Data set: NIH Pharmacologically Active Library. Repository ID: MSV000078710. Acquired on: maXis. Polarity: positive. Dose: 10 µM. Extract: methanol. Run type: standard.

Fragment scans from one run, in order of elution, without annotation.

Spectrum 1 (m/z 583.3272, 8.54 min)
- [57.0230] 0.19
- [207.0618] 0.19
- [403.3552] 0.18
- [467.2463] 0.24
- [498.2802] 0.28
- [541.4451] 0.19
- [581.3657] 0.28
- [581.4043] 0.22
- [581.5726] 0.19
- [583.3268] 1.00

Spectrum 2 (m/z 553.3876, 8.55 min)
- [79.9282] 0.13
- [256.1622] 0.12
- [260.1918] 0.12
- [369.2074] 0.15
- [408.6732] 0.15
- [511.4311] 0.13
- [550.3645] 0.15
- [550.6293] 0.17
- [551.3625] 0.38
- [553.3885] 1.00

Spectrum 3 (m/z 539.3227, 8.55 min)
- [273.7618] 0.05
- [385.1505] 0.13
- [441.2137] 0.26
- [442.2149] 0.09
- [497.2749] 1.00
- [498.2802] 0.27
- [499.2899] 0.09
- [500.2859] 0.06
- [537.3930] 0.11
- [539.3277] 0.09

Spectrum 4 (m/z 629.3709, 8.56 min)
- [167.0373] 0.09
- [243.0599] 0.08
- [262.2151] 0.08
- [433.3539] 0.08
- [543.6055] 0.09
- [619.3892] 0.08
- [626.4150] 0.12
- [626.4482] 0.09
- [627.3924] 0.12
- [629.3701] 1.00

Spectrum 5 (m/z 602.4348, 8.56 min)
- [161.0594] 0.35
- [207.0625] 0.29
- [208.0698] 0.32
- [225.0740] 0.92
- [331.3789] 0.25
- [378.1903] 0.25
- [488.2873] 0.28
- [490.3103] 0.52
- [600.4191] 0.29
- [602.4355] 1.00

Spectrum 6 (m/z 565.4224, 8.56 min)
- [217.1414] 0.11
- [226.9459] 0.19
- [252.8772] 0.10
- [282.2759] 0.11
- [310.2976] 0.15
- [422.2676] 0.11
- [425.3448] 0.11
- [562.3880] 0.12
- [563.3767] 1.00
- [565.4278] 0.35

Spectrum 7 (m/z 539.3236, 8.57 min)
- [274.8034] 0.05
- [296.7266] 0.04
- [309.1172] 0.04
- [441.2158] 0.36
- [442.2208] 0.05
- [497.2785] 1.00
- [498.2791] 0.26
- [499.2873] 0.12
- [537.3865] 0.10
- [539.3239] 0.05

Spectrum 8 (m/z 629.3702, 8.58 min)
- [61.9090] 0.06
- [151.1508] 0.07
- [185.0471] 0.06
- [307.1075] 0.09
- [307.1328] 0.07
- [363.1637] 0.12
- [608.9175] 0.06
- [609.7528] 0.07
- [627.3809] 0.14
- [629.3696] 1.00

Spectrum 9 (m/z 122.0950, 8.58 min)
- [92.0468] 0.17
- [93.0482] 0.13
- [106.0098] 0.11
- [106.0655] 1.00
- [106.1205] 0.03
- [107.0714] 0.52
- [108.0711] 0.13
- [122.0960] 0.47

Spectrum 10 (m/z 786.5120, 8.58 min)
- [122.0959] 1.00
- [123.0951] 0.31
- [124.0857] 0.23
- [271.1745] 0.18
- [282.1491] 0.33
- [346.1594] 0.25
- [495.2650] 0.17
- [554.3465] 0.28
- [614.3505] 0.21
- [786.5054] 0.82

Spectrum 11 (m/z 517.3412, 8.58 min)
- [123.1176] 0.23
- [147.1160] 0.23
- [222.2628] 0.24
- [251.0430] 1.00
- [252.0438] 0.30
- [307.1085] 0.63
- [308.1158] 0.31
- [363.1689] 0.64
- [515.3593] 0.37
- [515.4196] 0.30

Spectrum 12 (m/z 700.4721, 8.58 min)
- [228.1425] 0.13
- [246.1448] 0.17
- [274.1384] 0.18
- [292.1537] 0.14
- [320.1462] 0.21
- [321.1533] 0.14
- [416.2032] 0.26
- [528.3236] 0.26
- [640.4514] 0.21
- [700.4716] 1.00

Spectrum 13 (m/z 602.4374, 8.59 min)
- [114.9388] 0.43
- [225.0690] 0.59
- [337.1867] 0.44
- [355.2244] 0.48
- [490.3065] 0.70
- [493.2751] 0.46
- [547.3708] 0.41
- [599.4753] 0.47
- [600.4462] 0.54
- [602.4407] 1.00

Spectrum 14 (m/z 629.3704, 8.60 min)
- [158.9663] 0.09
- [173.1267] 0.05
- [231.2015] 0.05
- [553.3337] 0.07
- [583.4393] 0.05
- [603.3854] 0.05
- [627.4011] 0.08
- [627.4517] 0.06
- [627.5225] 0.08
- [629.3728] 1.00

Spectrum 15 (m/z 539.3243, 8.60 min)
- [99.0834] 0.25
- [129.9872] 0.23
- [282.2776] 0.42
- [357.8929] 0.26
- [391.2241] 0.26
- [497.2766] 1.00
- [498.2807] 0.37
- [499.2696] 0.28
- [499.3682] 0.32
- [537.3196] 0.48

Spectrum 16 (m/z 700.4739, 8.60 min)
- [256.1337] 0.20
- [274.1428] 0.17
- [275.1472] 0.15
- [302.1329] 0.13
- [320.1486] 0.30
- [416.2052] 0.15
- [528.3318] 0.19
- [529.3384] 0.17
- [640.4594] 0.26
- [700.4758] 1.00

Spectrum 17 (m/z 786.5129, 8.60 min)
- [107.0709] 0.30
- [122.0949] 1.00
- [124.0870] 0.34
- [283.1443] 0.21
- [300.1560] 0.23
- [346.1655] 0.27
- [439.2189] 0.20
- [495.2667] 0.26
- [727.5084] 0.24
- [786.5170] 0.47

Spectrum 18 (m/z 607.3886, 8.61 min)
- [251.0529] 0.37
- [327.0793] 0.61
- [383.1419] 0.59
- [439.2097] 0.51
- [440.2156] 0.50
- [493.2739] 0.32
- [495.2644] 1.00
- [551.3187] 0.37
- [604.4187] 0.31
- [605.4070] 0.45

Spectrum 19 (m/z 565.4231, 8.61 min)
- [129.9855] 0.14
- [147.0847] 0.14
- [158.9594] 0.12
- [203.1667] 0.12
- [271.7502] 0.15
- [402.9998] 0.14
- [517.3448] 0.12
- [526.3108] 0.13
- [562.4190] 0.19
- [563.3723] 1.00

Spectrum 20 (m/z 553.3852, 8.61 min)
- [122.1457] 0.19
- [225.0479] 0.24
- [294.1917] 0.20
- [401.1998] 0.21
- [431.8720] 0.22
- [441.2956] 0.19
- [550.6191] 0.41
- [551.3591] 0.60
- [551.6259] 0.27
- [553.3899] 1.00

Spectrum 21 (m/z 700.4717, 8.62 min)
- [173.0580] 0.14
- [228.1375] 0.23
- [246.1499] 0.18
- [274.1397] 0.22
- [320.1455] 0.28
- [416.2001] 0.20
- [528.3299] 0.22
- [640.4528] 0.30
- [641.4591] 0.17
- [700.4733] 1.00

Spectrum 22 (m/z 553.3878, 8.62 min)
- [179.0907] 0.21
- [271.1536] 0.23
- [289.2219] 0.21
- [473.2333] 0.24
- [479.2752] 0.24
- [548.4616] 0.27
- [550.6221] 0.24
- [551.3610] 0.92
- [551.6375] 0.32
- [553.3895] 1.00

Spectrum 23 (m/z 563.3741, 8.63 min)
- [133.1003] 0.12
- [151.1461] 0.12
- [171.1084] 0.13
- [192.1759] 0.12
- [425.3206] 0.13
- [541.8487] 0.13
- [543.4529] 0.16
- [561.3918] 0.30
- [561.8739] 0.12
- [563.3750] 1.00

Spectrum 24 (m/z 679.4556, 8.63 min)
- [118.0366] 0.31
- [236.1284] 0.30
- [312.0851] 0.29
- [362.2365] 0.29
- [495.2661] 0.56
- [551.3165] 0.42
- [607.3802] 0.33
- [608.3822] 0.27
- [677.4534] 0.36
- [679.4520] 1.00

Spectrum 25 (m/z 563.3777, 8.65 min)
- [109.0999] 0.13
- [235.1445] 0.12
- [282.2809] 0.13
- [439.3537] 0.13
- [519.4523] 0.13
- [521.3456] 0.14
- [524.2081] 0.15
- [561.3931] 0.24
- [561.8596] 0.14
- [563.3744] 1.00

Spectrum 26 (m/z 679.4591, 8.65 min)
- [327.0600] 0.12
- [383.1378] 0.15
- [439.1962] 0.14
- [455.2057] 0.13
- [495.2668] 0.16
- [519.3616] 0.15
- [551.3293] 0.13
- [610.8940] 0.13
- [677.4412] 0.15
- [679.4601] 1.00

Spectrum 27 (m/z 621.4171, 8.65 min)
- [117.0978] 0.17
- [122.1044] 0.20
- [153.0779] 0.17
- [157.0708] 0.17
- [165.1009] 0.16
- [262.1315] 0.19
- [417.3742] 0.16
- [553.2918] 0.16
- [619.4031] 0.32
- [621.4154] 1.00

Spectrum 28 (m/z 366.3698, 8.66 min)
- [55.9743] 0.15
- [102.0896] 0.15
- [129.9889] 0.16
- [147.1644] 0.17
- [174.8674] 0.16
- [189.1609] 0.17
- [198.1371] 0.16
- [284.2942] 1.00
- [285.2952] 0.35
- [323.1661] 0.15

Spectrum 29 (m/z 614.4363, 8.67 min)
- [119.0853] 0.17
- [233.1585] 0.16
- [355.0704] 0.15
- [390.1931] 0.29
- [493.3017] 0.17
- [502.3174] 0.52
- [595.0923] 0.16
- [612.4039] 0.21
- [612.9169] 0.20
- [614.4363] 1.00

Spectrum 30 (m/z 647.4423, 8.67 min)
- [107.9697] 0.13
- [140.0710] 0.16
- [167.0706] 0.14
- [190.8068] 0.14
- [240.1578] 0.14
- [535.3217] 0.35
- [603.4114] 0.20
- [644.3990] 0.15
- [645.4993] 0.21
- [647.4396] 1.00

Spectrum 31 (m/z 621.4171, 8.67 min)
- [145.9546] 0.14
- [161.0518] 0.17
- [191.0625] 0.16
- [282.9632] 0.17
- [285.8162] 0.16
- [327.0883] 0.14
- [577.4495] 0.20
- [619.4243] 0.35
- [619.7556] 0.18
- [621.4148] 1.00

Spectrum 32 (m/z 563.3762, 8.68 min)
- [107.0801] 0.13
- [136.1275] 0.15
- [161.1352] 0.15
- [234.0925] 0.15
- [277.1642] 0.15
- [310.3066] 0.16
- [529.8093] 0.15
- [561.3932] 0.44
- [561.8683] 0.15
- [563.3721] 1.00

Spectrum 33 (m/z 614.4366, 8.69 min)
- [208.9319] 0.10
- [239.0764] 0.09
- [289.1605] 0.10
- [316.1229] 0.09
- [390.1866] 0.16
- [391.1804] 0.13
- [502.3072] 0.41
- [612.3950] 0.11
- [612.4323] 0.11
- [614.4359] 1.00

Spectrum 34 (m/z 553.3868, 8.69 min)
- [123.1065] 0.35
- [148.8908] 0.39
- [228.1407] 0.28
- [313.1817] 0.63
- [342.3228] 0.32
- [465.2262] 0.31
- [541.4217] 0.29
- [550.6312] 0.89
- [551.3684] 0.69
- [553.3907] 1.00

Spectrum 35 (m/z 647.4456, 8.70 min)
- [107.0801] 0.18
- [226.9488] 0.25
- [329.1867] 0.17
- [535.3190] 0.55
- [536.3341] 0.20
- [607.4567] 0.21
- [644.4451] 0.32
- [645.4331] 0.29
- [645.4835] 0.25
- [647.4545] 1.00

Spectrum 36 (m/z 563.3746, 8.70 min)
- [158.9621] 0.14
- [192.9241] 0.15
- [226.9488] 0.21
- [338.1265] 0.14
- [486.2672] 0.13
- [551.8033] 0.16
- [560.4868] 0.14
- [561.3394] 0.18
- [561.3909] 0.18
- [563.3773] 1.00

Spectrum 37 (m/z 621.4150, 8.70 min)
- [125.0932] 0.16
- [242.9543] 0.17
- [262.9084] 0.15
- [297.2204] 0.15
- [553.4020] 0.25
- [582.0838] 0.17
- [618.4144] 0.15
- [619.4032] 0.37
- [619.8943] 0.19
- [621.4199] 1.00

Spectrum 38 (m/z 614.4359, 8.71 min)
- [390.1862] 0.78
- [391.1899] 0.20
- [447.2609] 0.21
- [502.3097] 0.76
- [503.3147] 0.33
- [504.3095] 0.17
- [610.7360] 0.17
- [612.3832] 0.19
- [612.9102] 0.31
- [614.4366] 1.00

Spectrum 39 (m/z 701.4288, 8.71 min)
- [133.0818] 0.10
- [156.1341] 0.09
- [175.1306] 0.09
- [225.0458] 0.10
- [320.1418] 0.09
- [330.0793] 0.11
- [373.2087] 0.09
- [375.1723] 0.09
- [409.2527] 0.11
- [701.4296] 1.00

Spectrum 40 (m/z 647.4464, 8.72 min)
- [450.9728] 0.18
- [463.6821] 0.19
- [530.6389] 0.19
- [535.3326] 0.33
- [536.3362] 0.22
- [545.3934] 0.20
- [547.3754] 0.18
- [644.4359] 0.19
- [645.3726] 0.35
- [647.4514] 1.00

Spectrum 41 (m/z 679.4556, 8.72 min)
- [293.1375] 0.10
- [439.2023] 0.11
- [495.2558] 0.15
- [511.2491] 0.16
- [551.3162] 0.13
- [567.3174] 0.12
- [623.3853] 0.14
- [664.4598] 0.14
- [677.4435] 0.18
- [679.4562] 1.00

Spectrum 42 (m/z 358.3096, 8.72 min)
- [190.8728] 0.19
- [195.1032] 0.21
- [228.9984] 0.19
- [230.1543] 0.35
- [245.1696] 0.20
- [271.1073] 0.19
- [306.8816] 0.19
- [342.2785] 1.00
- [343.2787] 0.26
- [358.3088] 0.89

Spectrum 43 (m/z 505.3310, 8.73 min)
- [159.1102] 0.23
- [173.0637] 0.24
- [185.8955] 0.28
- [326.7321] 0.26
- [338.9030] 0.23
- [389.8471] 0.23
- [430.7226] 0.29
- [463.2879] 0.60
- [503.4203] 0.29
- [505.3279] 1.00

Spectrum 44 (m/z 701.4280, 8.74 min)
- [158.9582] 0.07
- [207.0319] 0.07
- [226.9538] 0.07
- [451.7639] 0.07
- [525.8497] 0.07
- [554.3405] 0.07
- [625.3480] 0.07
- [698.6273] 0.07
- [699.4623] 0.10
- [701.4297] 1.00

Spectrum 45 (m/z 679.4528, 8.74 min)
- [343.0692] 0.49
- [399.1471] 0.55
- [455.2031] 1.00
- [495.2703] 0.84
- [511.2565] 0.85
- [512.2540] 0.66
- [567.3240] 0.92
- [568.3138] 0.50
- [607.3865] 0.53
- [677.4303] 0.59

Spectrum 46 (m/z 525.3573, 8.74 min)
- [120.9454] 0.90
- [151.1411] 0.98
- [177.1674] 1.00
- [214.1485] 0.80
- [227.1980] 0.86
- [278.2159] 0.86
- [387.3286] 0.92
- [469.3787] 0.86
- [523.1012] 0.88
- [523.5917] 0.82

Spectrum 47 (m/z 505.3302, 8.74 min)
- [109.1020] 1.00
- [111.1153] 0.58
- [131.0872] 0.60
- [183.1083] 0.59
- [203.1781] 0.60
- [281.2084] 0.62
- [289.1811] 0.58
- [303.2213] 0.64
- [366.7925] 0.68
- [503.3062] 0.64

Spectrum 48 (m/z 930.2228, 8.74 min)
- [158.9680] 0.41
- [186.1237] 0.35
- [207.0290] 0.45
- [224.0737] 0.34
- [255.9490] 0.37
- [267.9998] 0.55
- [355.0709] 0.42
- [356.0642] 0.54
- [431.0865] 0.36
- [930.2294] 1.00

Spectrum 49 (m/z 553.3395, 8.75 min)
- [354.3922] 0.16
- [441.2145] 0.40
- [471.7318] 0.17
- [496.6055] 0.17
- [497.2734] 1.00
- [498.2746] 0.50
- [499.2772] 0.21
- [550.6293] 0.17
- [551.3563] 0.23
- [551.4205] 0.17

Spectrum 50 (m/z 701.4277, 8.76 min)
- [130.9914] 0.05
- [226.9506] 0.06
- [359.7364] 0.07
- [363.2444] 0.06
- [460.3182] 0.06
- [546.3190] 0.06
- [640.4493] 0.06
- [698.5729] 0.06
- [699.4860] 0.11
- [701.4296] 1.00

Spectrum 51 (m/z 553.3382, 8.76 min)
- [169.1921] 0.10
- [298.3484] 0.15
- [441.2180] 0.20
- [442.2229] 0.16
- [464.4798] 0.11
- [497.2750] 1.00
- [498.2846] 0.60
- [499.2757] 0.19
- [550.6298] 0.17
- [551.3661] 0.12

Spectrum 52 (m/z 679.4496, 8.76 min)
- [343.0742] 0.19
- [399.1428] 0.25
- [439.2049] 0.37
- [511.2575] 0.52
- [512.2555] 0.24
- [567.3154] 0.20
- [568.3364] 0.20
- [623.3925] 0.37
- [677.4536] 0.26
- [679.4569] 1.00

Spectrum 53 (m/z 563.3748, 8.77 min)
- [133.0956] 0.13
- [155.0939] 0.16
- [173.0716] 0.15
- [199.1665] 0.13
- [336.7081] 0.17
- [409.3253] 0.14
- [527.3384] 0.18
- [542.3578] 0.14
- [561.3997] 0.21
- [563.3740] 1.00

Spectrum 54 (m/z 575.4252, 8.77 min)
- [133.9834] 0.20
- [156.0099] 0.19
- [190.1284] 0.22
- [253.1987] 0.22
- [271.9338] 0.22
- [351.1783] 0.24
- [559.3708] 0.19
- [573.3785] 0.18
- [573.4159] 0.33
- [575.4251] 1.00

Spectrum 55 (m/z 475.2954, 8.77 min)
- [175.0131] 0.32
- [213.1099] 0.27
- [248.0752] 0.25
- [251.0437] 1.00
- [307.1111] 0.74
- [331.2122] 0.26
- [363.1680] 0.78
- [472.4407] 0.24
- [473.3405] 0.34
- [475.2934] 0.67

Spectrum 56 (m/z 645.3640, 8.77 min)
- [129.0374] 0.22
- [129.9865] 0.20
- [149.0537] 0.21
- [214.8743] 0.24
- [363.1700] 0.24
- [581.3832] 0.20
- [641.9326] 0.33
- [642.4152] 0.24
- [643.4297] 0.25
- [645.3663] 1.00

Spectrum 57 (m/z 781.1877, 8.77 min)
- [122.0946] 0.64
- [207.1091] 0.26
- [229.0406] 0.25
- [281.0474] 0.35
- [285.0164] 0.31
- [297.0661] 0.25
- [372.1023] 0.32
- [449.2141] 0.34
- [778.5212] 0.36
- [781.1827] 1.00

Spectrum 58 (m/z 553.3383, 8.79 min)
- [134.9989] 0.24
- [238.2430] 0.22
- [380.2313] 0.24
- [441.2189] 0.54
- [497.2743] 1.00
- [498.2716] 0.38
- [511.3889] 0.23
- [550.6204] 0.30
- [551.3559] 0.36
- [551.4384] 0.22

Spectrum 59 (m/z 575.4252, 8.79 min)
- [68.0754] 0.20
- [275.2653] 0.22
- [307.1011] 0.21
- [459.3419] 0.25
- [464.2978] 0.35
- [506.3256] 0.33
- [533.3471] 0.20
- [573.4293] 0.40
- [573.5003] 0.33
- [575.4251] 1.00

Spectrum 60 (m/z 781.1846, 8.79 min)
- [122.0947] 0.58
- [147.0652] 0.27
- [207.0285] 0.32
- [282.0460] 0.26
- [299.0653] 0.26
- [300.0673] 0.38
- [355.0740] 0.41
- [356.0722] 0.29
- [779.5284] 0.28
- [781.1795] 1.00

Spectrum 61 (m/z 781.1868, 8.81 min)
- [122.0951] 0.44
- [223.0572] 0.20
- [282.0528] 0.27
- [283.0484] 0.25
- [287.0061] 0.22
- [300.0637] 0.28
- [357.0695] 0.24
- [359.0263] 0.17
- [779.4978] 0.18
- [781.1863] 1.00

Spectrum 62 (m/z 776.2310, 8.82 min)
- [207.0362] 0.26
- [223.0605] 0.42
- [266.9951] 0.43
- [281.0524] 0.29
- [299.0609] 0.30
- [300.0625] 0.26
- [341.0144] 0.53
- [355.0688] 1.00
- [356.0685] 0.61
- [359.0233] 0.37

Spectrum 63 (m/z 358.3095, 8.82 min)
- [177.1007] 0.06
- [230.1480] 0.07
- [244.1674] 0.08
- [268.2958] 0.10
- [288.1626] 0.06
- [323.1545] 0.06
- [328.2625] 0.14
- [342.2783] 0.36
- [343.2799] 0.16
- [358.3088] 1.00

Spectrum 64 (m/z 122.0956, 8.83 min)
- [92.0460] 0.15
- [93.0538] 0.19
- [106.0661] 1.00
- [107.0709] 0.20
- [108.0751] 0.12
- [120.0843] 0.09
- [122.0959] 0.51

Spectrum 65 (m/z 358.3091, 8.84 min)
- [146.0964] 0.09
- [244.1966] 0.07
- [280.8109] 0.06
- [328.2614] 0.11
- [341.2187] 0.07
- [342.1936] 0.07
- [342.2775] 0.40
- [343.2784] 0.19
- [344.3115] 0.08
- [358.3085] 1.00

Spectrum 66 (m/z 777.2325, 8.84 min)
- [223.0603] 0.28
- [225.0418] 0.26
- [266.9985] 0.42
- [281.0533] 0.60
- [285.0071] 0.29
- [299.0618] 0.36
- [355.0706] 1.00
- [356.0710] 0.30
- [359.0253] 0.32
- [429.0869] 0.24

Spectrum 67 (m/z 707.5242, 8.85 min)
- [92.0524] 0.09
- [122.0952] 1.00
- [123.0968] 0.15
- [129.9886] 0.10
- [362.1835] 0.13
- [418.2502] 0.20
- [474.3119] 0.21
- [530.3737] 0.11
- [531.3753] 0.09
- [586.4390] 0.13

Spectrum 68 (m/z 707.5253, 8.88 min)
- [107.0725] 0.06
- [122.0958] 1.00
- [123.0940] 0.11
- [362.1866] 0.06
- [418.2508] 0.13
- [474.3114] 0.19
- [530.3751] 0.14
- [586.4387] 0.11
- [587.4342] 0.06
- [705.4875] 0.10

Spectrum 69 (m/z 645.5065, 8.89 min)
- [122.0950] 0.04
- [226.9429] 0.03
- [341.1235] 0.03
- [449.8704] 0.04
- [477.4159] 0.03
- [586.4139] 0.05
- [607.2635] 0.03
- [608.4192] 1.00
- [609.4224] 0.19
- [641.9663] 0.04

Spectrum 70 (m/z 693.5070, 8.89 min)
- [108.0816] 1.00
- [109.0852] 0.38
- [418.2480] 0.34
- [474.3067] 0.24
- [475.3201] 0.24
- [530.3743] 0.37
- [531.3774] 0.33
- [620.4695] 0.21
- [648.4325] 0.24
- [691.4536] 0.41

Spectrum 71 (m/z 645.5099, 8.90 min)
- [191.1673] 0.05
- [274.9554] 0.05
- [474.2981] 0.05
- [530.3757] 0.10
- [603.4025] 0.05
- [607.4798] 0.05
- [608.4181] 1.00
- [609.4241] 0.15
- [640.5505] 0.05
- [642.7386] 0.05

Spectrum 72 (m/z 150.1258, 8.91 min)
- [67.9311] 0.36
- [94.0667] 0.42
- [106.0633] 0.35
- [119.0724] 0.56
- [120.0800] 1.00
- [132.0575] 0.32
- [133.0865] 0.33
- [135.0905] 0.59
- [135.1067] 0.45
- [136.1080] 0.49

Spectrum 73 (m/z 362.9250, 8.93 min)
- [135.0267] 0.59
- [138.0946] 0.63
- [148.0784] 0.63
- [158.9671] 0.75
- [175.1253] 0.82
- [178.0877] 0.53
- [180.1735] 0.72
- [188.1492] 1.00
- [236.1434] 0.72
- [244.1719] 0.74

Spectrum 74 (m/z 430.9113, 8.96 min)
- [109.1039] 0.42
- [117.0717] 0.35
- [158.9633] 0.41
- [187.0696] 0.36
- [208.0897] 0.36
- [216.1890] 0.36
- [226.9479] 0.41
- [300.1890] 0.37
- [311.1500] 0.37
- [429.3234] 1.00

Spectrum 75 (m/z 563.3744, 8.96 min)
- [158.9626] 0.23
- [226.9500] 0.19
- [229.0677] 0.12
- [244.8628] 0.12
- [392.2360] 0.13
- [413.3172] 0.13
- [521.3694] 0.18
- [523.3952] 0.14
- [561.3973] 0.42
- [563.3732] 1.00

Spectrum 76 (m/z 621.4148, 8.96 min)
- [226.9392] 0.24
- [242.9546] 0.25
- [317.0443] 0.32
- [340.3576] 0.32
- [357.2414] 0.27
- [397.3098] 0.28
- [521.2448] 0.25
- [618.4882] 0.25
- [619.3930] 0.56
- [621.4160] 1.00

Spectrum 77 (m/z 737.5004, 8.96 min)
- [135.0036] 0.27
- [142.0970] 0.26
- [260.9370] 0.30
- [585.5029] 0.28
- [644.3533] 0.27
- [734.4638] 0.32
- [735.4597] 0.42
- [735.5242] 0.50
- [735.7485] 0.27
- [737.4961] 1.00

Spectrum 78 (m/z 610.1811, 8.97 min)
- [147.0641] 0.33
- [149.0429] 0.34
- [221.0827] 0.49
- [239.0939] 0.39
- [267.0002] 0.47
- [281.0503] 0.77
- [285.0104] 0.44
- [355.0638] 1.00
- [356.0682] 0.35
- [608.4100] 0.51

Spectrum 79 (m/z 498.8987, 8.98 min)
- [65.9346] 0.41
- [134.0986] 0.48
- [135.1154] 0.41
- [158.9673] 1.00
- [184.8901] 0.45
- [187.1541] 0.46
- [216.1453] 0.41
- [484.3030] 0.55
- [496.7915] 0.47
- [497.3817] 0.48

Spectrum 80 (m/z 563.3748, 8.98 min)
- [135.1170] 0.21
- [184.8847] 0.21
- [213.1244] 0.18
- [226.9476] 0.34
- [259.9381] 0.21
- [359.2043] 0.20
- [561.3555] 0.31
- [561.4025] 0.26
- [561.4628] 0.22
- [563.3784] 1.00

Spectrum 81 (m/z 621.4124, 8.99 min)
- [212.0883] 0.11
- [226.9519] 0.12
- [264.2365] 0.12
- [392.8278] 0.13
- [454.2078] 0.12
- [568.3363] 0.13
- [578.3357] 0.14
- [619.3890] 0.16
- [619.4212] 0.11
- [621.4152] 1.00

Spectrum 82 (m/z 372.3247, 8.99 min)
- [87.9141] 0.10
- [190.1201] 0.11
- [230.1561] 0.13
- [231.1561] 0.12
- [246.1902] 0.12
- [259.1878] 0.09
- [356.2999] 0.11
- [357.3005] 0.16
- [370.3120] 0.09
- [372.3248] 1.00

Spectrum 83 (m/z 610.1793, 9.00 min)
- [147.0648] 0.31
- [148.0689] 0.43
- [149.0450] 0.48
- [221.0786] 0.66
- [239.0948] 0.49
- [240.0903] 0.34
- [266.9964] 0.43
- [268.9739] 0.31
- [285.0085] 0.38
- [355.0726] 1.00

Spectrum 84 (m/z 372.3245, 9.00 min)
- [153.1272] 0.15
- [163.1045] 0.12
- [240.9423] 0.12
- [244.2065] 0.11
- [246.1903] 0.13
- [285.1945] 0.11
- [288.2445] 0.12
- [327.2185] 0.14
- [357.2984] 0.22
- [372.3263] 1.00

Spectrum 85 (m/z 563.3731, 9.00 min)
- [95.0810] 0.12
- [158.9676] 0.13
- [192.9244] 0.16
- [226.9498] 0.28
- [229.2036] 0.13
- [264.9395] 0.13
- [299.1628] 0.12
- [446.3864] 0.14
- [561.3957] 0.33
- [563.3740] 1.00

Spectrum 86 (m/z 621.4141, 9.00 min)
- [107.0741] 0.17
- [129.9969] 0.18
- [219.9191] 0.16
- [340.3613] 0.28
- [352.9102] 0.16
- [394.4039] 0.20
- [417.2564] 0.16
- [511.2787] 0.16
- [619.4092] 0.27
- [621.4167] 1.00

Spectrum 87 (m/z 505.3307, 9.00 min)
- [146.0607] 0.19
- [184.8844] 0.28
- [252.8900] 0.20
- [345.1426] 0.18
- [417.1833] 0.18
- [465.3037] 0.18
- [472.9779] 0.25
- [503.3189] 0.33
- [503.3636] 0.22
- [505.3376] 1.00

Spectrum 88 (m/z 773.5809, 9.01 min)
- [198.9561] 0.17
- [216.9276] 0.17
- [219.1724] 1.00
- [220.1810] 0.36
- [226.9515] 0.40
- [227.9592] 0.18
- [362.9213] 0.40
- [511.3642] 0.29
- [769.6639] 0.19
- [771.4913] 0.24

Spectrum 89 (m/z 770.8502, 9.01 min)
- [135.0015] 0.14
- [163.1122] 0.24
- [180.0135] 0.16
- [219.1742] 0.44
- [220.1772] 0.17
- [226.9498] 1.00
- [379.2317] 0.14
- [750.1590] 0.16
- [767.5186] 0.29
- [768.5037] 0.15

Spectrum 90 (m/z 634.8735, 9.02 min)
- [113.9999] 0.32
- [158.9654] 1.00
- [161.0294] 0.29
- [168.9957] 0.30
- [207.1209] 0.31
- [226.9534] 0.97
- [240.9548] 0.36
- [591.4479] 0.29
- [631.4432] 0.38
- [631.9260] 0.30

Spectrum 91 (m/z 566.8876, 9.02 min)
- [124.8354] 0.33
- [152.1339] 0.31
- [158.9639] 0.68
- [169.0920] 0.29
- [226.9457] 1.00
- [535.3222] 0.32
- [563.3694] 0.29
- [564.3718] 0.53
- [565.3466] 0.43
- [565.3790] 0.70

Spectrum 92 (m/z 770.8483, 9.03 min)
- [108.0804] 0.38
- [143.9994] 0.24
- [158.9631] 0.46
- [198.9393] 0.21
- [219.1765] 1.00
- [226.9483] 0.71
- [291.1853] 0.21
- [312.1697] 0.21
- [329.0971] 0.22
- [362.9287] 0.33

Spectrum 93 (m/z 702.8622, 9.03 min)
- [129.9867] 0.24
- [142.9076] 0.21
- [158.9634] 0.64
- [226.9509] 1.00
- [459.3220] 0.62
- [477.2569] 0.20
- [517.2097] 0.22
- [589.3170] 0.20
- [645.3613] 0.43
- [646.3680] 0.18

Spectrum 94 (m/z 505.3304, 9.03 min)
- [112.1206] 0.39
- [184.8842] 0.40
- [205.0893] 0.37
- [223.1126] 0.37
- [253.8773] 0.41
- [316.2163] 0.37
- [344.2596] 0.43
- [464.3004] 0.44
- [465.3217] 0.37
- [505.3327] 1.00

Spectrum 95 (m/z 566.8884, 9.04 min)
- [90.9780] 0.29
- [158.9640] 1.00
- [185.1123] 0.44
- [226.9494] 0.95
- [343.1819] 0.32
- [456.3404] 0.31
- [563.3723] 0.48
- [563.8572] 0.30
- [564.3836] 0.66
- [565.3690] 0.46

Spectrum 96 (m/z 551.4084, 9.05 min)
- [118.0474] 0.68
- [250.1677] 0.57
- [277.2044] 0.56
- [348.8428] 0.56
- [501.4835] 0.55
- [507.3595] 0.76
- [508.3508] 0.59
- [548.8300] 0.54
- [549.4877] 0.57
- [551.4148] 1.00

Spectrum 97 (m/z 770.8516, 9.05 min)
- [108.0787] 0.40
- [158.9634] 0.62
- [164.1152] 0.21
- [219.1744] 0.85
- [219.2143] 0.24
- [226.9498] 1.00
- [362.9304] 0.32
- [542.6877] 0.21
- [634.8661] 0.29
- [767.5175] 0.23

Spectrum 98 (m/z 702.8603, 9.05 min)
- [90.9756] 0.28
- [158.9596] 1.00
- [226.9496] 0.87
- [265.9597] 0.32
- [285.0164] 0.39
- [367.0180] 0.30
- [426.7915] 0.28
- [497.2848] 0.39
- [644.3726] 0.38
- [645.3652] 0.93

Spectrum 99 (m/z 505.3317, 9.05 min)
- [97.1062] 0.15
- [121.1009] 0.14
- [165.0779] 0.13
- [184.8897] 0.21
- [273.1664] 0.13
- [445.3274] 0.16
- [465.3189] 0.20
- [477.3730] 0.15
- [503.4246] 0.25
- [505.3325] 1.00

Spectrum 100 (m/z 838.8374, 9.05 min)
- [129.9980] 0.23
- [175.0913] 0.22
- [226.9123] 0.22
- [226.9523] 1.00
- [362.9277] 0.36
- [364.2204] 0.26
- [365.9394] 0.26
- [367.2083] 0.23
- [607.3918] 0.31
- [836.9028] 0.23

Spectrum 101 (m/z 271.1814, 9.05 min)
- [131.9730] 0.27
- [154.0597] 0.32
- [159.1055] 0.27
- [171.1050] 0.67
- [172.1077] 0.72
- [185.1239] 0.32
- [186.1247] 0.46
- [198.1267] 0.58
- [209.1222] 0.28
- [271.1780] 1.00

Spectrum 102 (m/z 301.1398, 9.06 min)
- [91.0524] 0.65
- [171.1093] 0.59
- [172.1111] 0.57
- [196.1307] 0.64
- [212.1031] 0.53
- [212.2363] 1.00
- [228.1370] 0.58
- [254.1976] 0.56
- [275.1404] 0.56
- [299.2125] 0.56

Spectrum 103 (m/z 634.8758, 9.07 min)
- [158.9633] 0.85
- [226.9518] 1.00
- [230.9272] 0.29
- [366.8839] 0.29
- [375.3769] 0.27
- [409.1563] 0.33
- [445.3259] 0.26
- [479.4186] 0.29
- [593.7340] 0.32
- [605.7343] 0.29

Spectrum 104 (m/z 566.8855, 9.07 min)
- [135.1193] 0.25
- [158.9607] 0.59
- [216.9215] 0.26
- [226.9542] 1.00
- [482.2817] 0.24
- [529.4432] 0.27
- [533.3201] 0.25
- [548.4239] 0.33
- [563.3823] 0.61
- [564.3696] 0.27

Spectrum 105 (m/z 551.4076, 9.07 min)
- [121.0855] 0.31
- [302.8366] 0.35
- [319.1425] 0.38
- [339.9629] 0.45
- [357.2681] 0.32
- [369.1980] 0.32
- [511.4144] 0.33
- [515.4135] 0.35
- [533.8167] 0.35
- [551.4138] 1.00

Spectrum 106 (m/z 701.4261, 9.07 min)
- [158.9654] 0.64
- [176.1092] 0.23
- [226.9514] 1.00
- [362.9166] 0.26
- [436.2550] 0.27
- [590.2956] 0.25
- [645.3676] 0.62
- [646.3738] 0.49
- [698.4872] 0.32
- [698.9918] 0.27

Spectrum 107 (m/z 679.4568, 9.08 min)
- [226.9527] 0.30
- [383.1390] 0.54
- [439.2034] 0.28
- [496.2530] 0.20
- [551.3302] 0.30
- [567.3121] 0.21
- [607.3627] 0.32
- [608.3885] 0.23
- [677.4342] 0.20
- [679.4574] 1.00

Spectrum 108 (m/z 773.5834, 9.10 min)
- [117.0891] 0.26
- [158.9659] 0.34
- [203.1439] 0.44
- [219.1732] 0.78
- [226.9510] 0.34
- [289.1742] 0.27
- [303.1726] 0.26
- [771.5045] 0.36
- [771.6356] 0.27
- [773.5804] 1.00

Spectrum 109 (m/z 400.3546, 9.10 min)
- [129.9797] 0.26
- [148.1172] 0.26
- [220.1728] 0.32
- [277.0649] 0.26
- [309.1907] 0.32
- [354.2759] 0.30
- [357.2417] 0.26
- [384.3203] 0.42
- [385.3292] 0.33
- [400.3570] 1.00

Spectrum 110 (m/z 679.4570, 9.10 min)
- [327.0759] 0.26
- [439.1957] 0.29
- [440.2079] 0.22
- [455.1995] 0.23
- [495.2599] 0.54
- [551.3256] 0.64
- [552.3163] 0.22
- [607.3968] 0.31
- [677.4307] 0.25
- [679.4594] 1.00

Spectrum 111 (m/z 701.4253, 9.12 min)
- [158.9609] 0.60
- [226.9487] 1.00
- [229.1430] 0.26
- [432.7781] 0.24
- [485.3856] 0.26
- [499.3635] 0.39
- [645.3651] 0.46
- [646.3738] 0.36
- [647.3720] 0.39
- [701.4307] 0.81

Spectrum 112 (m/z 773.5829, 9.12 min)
- [117.0869] 0.33
- [219.1700] 1.00
- [226.9517] 0.87
- [249.8401] 0.31
- [321.2509] 0.28
- [394.0635] 0.30
- [552.3226] 0.29
- [670.4402] 0.35
- [771.4880] 0.38
- [773.5855] 0.64

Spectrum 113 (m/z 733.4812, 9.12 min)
- [156.9834] 0.81
- [177.0984] 0.81
- [193.1537] 0.69
- [219.1639] 0.84
- [298.8596] 0.76
- [470.8328] 0.91
- [619.3079] 1.00
- [621.3506] 0.85
- [674.4476] 0.75
- [702.9316] 0.75

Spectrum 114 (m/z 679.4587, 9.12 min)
- [383.1348] 0.54
- [439.2047] 0.45
- [495.2658] 0.64
- [551.3205] 0.84
- [551.3688] 0.35
- [607.3740] 0.62
- [663.4487] 0.38
- [677.4652] 0.36
- [677.9183] 0.38
- [679.4555] 1.00

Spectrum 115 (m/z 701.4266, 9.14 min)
- [158.9644] 0.31
- [225.0430] 0.30
- [226.9521] 0.46
- [268.7726] 0.30
- [573.5204] 0.33
- [589.3021] 0.39
- [645.3724] 0.85
- [646.3547] 0.45
- [699.4780] 0.36
- [701.4294] 1.00

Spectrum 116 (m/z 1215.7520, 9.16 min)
- [137.9917] 0.16
- [226.9471] 0.50
- [243.9419] 0.20
- [478.4080] 0.17
- [721.6829] 0.14
- [782.4935] 0.16
- [801.7352] 0.14
- [856.7098] 0.14
- [936.5588] 0.15
- [1215.7504] 1.00

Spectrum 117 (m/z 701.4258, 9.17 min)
- [175.0727] 0.24
- [226.9526] 0.38
- [279.0629] 0.23
- [302.8365] 0.25
- [311.8282] 0.24
- [645.3777] 0.30
- [682.5176] 0.32
- [698.4814] 0.26
- [698.9822] 0.25
- [701.4291] 1.00

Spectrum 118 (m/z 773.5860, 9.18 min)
- [95.0886] 0.18
- [153.0630] 0.18
- [158.9618] 0.27
- [219.1718] 1.00
- [220.1803] 0.30
- [235.1077] 0.19
- [296.8775] 0.22
- [404.9278] 0.19
- [771.5106] 0.22
- [773.5933] 0.40
